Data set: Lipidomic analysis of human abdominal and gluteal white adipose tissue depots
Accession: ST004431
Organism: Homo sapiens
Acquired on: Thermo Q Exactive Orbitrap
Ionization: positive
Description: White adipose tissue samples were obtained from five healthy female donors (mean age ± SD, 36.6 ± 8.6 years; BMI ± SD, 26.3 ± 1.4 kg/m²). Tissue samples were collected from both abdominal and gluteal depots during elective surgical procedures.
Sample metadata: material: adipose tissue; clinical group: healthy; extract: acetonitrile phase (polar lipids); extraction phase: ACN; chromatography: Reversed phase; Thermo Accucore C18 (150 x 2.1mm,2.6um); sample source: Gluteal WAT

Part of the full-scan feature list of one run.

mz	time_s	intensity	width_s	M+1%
360.363	192	4.0e5	11	-
411.173	192	1.4e5	16	-
456.231	192	1.1e5	13	-
441.888	192	7.5e4	118	-
629.556	192	6.8e4	120	-
426.842	192	5.6e4	38	-
314.147	192	5.3e4	70	-
508.190	194	6.1e5	8	-
363.311	194	5.2e5	13	-
371.102	194	3.1e5	8	-
306.301	194	1.6e5	35	-
352.247	194	1.4e5	67	-
451.231	194	1.4e5	109	-
352.898	194	7.9e4	115	-
447.279	194	6.9e4	118	-
646.381	194	6.5e4	99	-
368.220	194	5.8e4	48	-
436.343	194	4.9e4	35	-
289.274	197	4.3e5	22	19
518.323	197	4.0e5	19	-
412.306	197	2.9e5	11	-
311.256	197	2.8e5	19	-
436.871	197	7.3e4	83	-
359.372	197	6.9e4	75	-
358.855	197	5.6e4	118	-
598.445	197	5.5e4	22	-
334.332	200	1.2e5	40	-
579.929	200	9.8e4	62	-
447.349	200	6.2e4	32	-
277.129	200	6.0e4	48	-
430.390	202	4.6e5	16	-
454.293	202	3.6e5	13	-
516.391	202	2.0e5	24	-
316.285	202	1.7e5	19	-
510.437	205	1.8e5	13	-
836.505	208	6.1e5	13	31
259.155	208	5.9e5	248	23
275.258	208	4.5e5	13	-
756.489	208	4.4e5	13	-
760.580	208	3.6e5	16	-
283.176	208	1.9e5	246	-
252.189	208	1.8e5	19	-
466.411	210	2.4e5	21	-
395.288	210	2.2e5	19	-
421.353	210	2.1e5	13	-
408.287	210	1.4e5	235	-
388.255	210	1.4e5	510	-
758.496	213	3.9e5	16	-
424.898	213	2.0e5	406	-
637.306	216	5.5e5	19	-
377.327	216	5.5e5	21	24
286.275	216	3.3e5	11	-
356.910	216	1.8e5	277	-
659.289	216	1.7e5	14	-
422.385	216	1.4e5	16	-
390.322	216	9.0e4	14	-
439.817	216	7.1e4	83	-
320.317	216	7.1e4	16	-
337.236	218	4.1e5	8	-
360.311	218	3.2e5	11	-
332.280	218	1.5e5	8	-
294.879	218	1.1e5	150	-
441.888	218	7.6e4	245	-
411.173	218	7.3e4	59	-
659.515	218	6.4e4	59	-
334.304	218	5.9e4	11	-
269.175	218	5.6e4	16	-
379.857	218	4.9e4	46	-
425.367	221	5.7e4	24	-
315.273	221	5.6e4	46	-
666.436	224	1.5e5	11	-
419.776	224	1.5e5	115	-
351.331	224	1.1e5	19	-
371.327	224	8.2e4	126	-
356.389	224	7.1e4	99	-
311.295	224	6.7e4	59	-
644.496	224	6.4e4	65	-
370.296	224	6.1e4	91	-
491.113	224	5.6e4	54	-
417.804	224	5.5e4	62	-
303.290	224	5.5e4	24	-
255.196	224	5.4e4	57	-
414.868	227	8.4e4	269	-
492.364	227	6.1e4	43	-
500.396	227	4.6e4	19	-
258.207	227	4.3e4	16	-
506.362	229	5.4e5	14	28
311.257	229	1.4e5	40	-
262.888	229	1.2e5	158	-
860.597	229	7.5e4	123	-
357.312	232	5.1e5	11	-
547.318	232	4.9e5	8	-
390.313	232	1.6e5	11	-
313.366	232	1.5e5	132	-
412.296	232	1.3e5	11	-
435.370	232	8.9e4	27	-
514.376	232	8.3e4	57	-
325.273	232	4.8e4	22	-
327.202	232	4.2e4	16	-
716.554	235	3.0e5	11	-
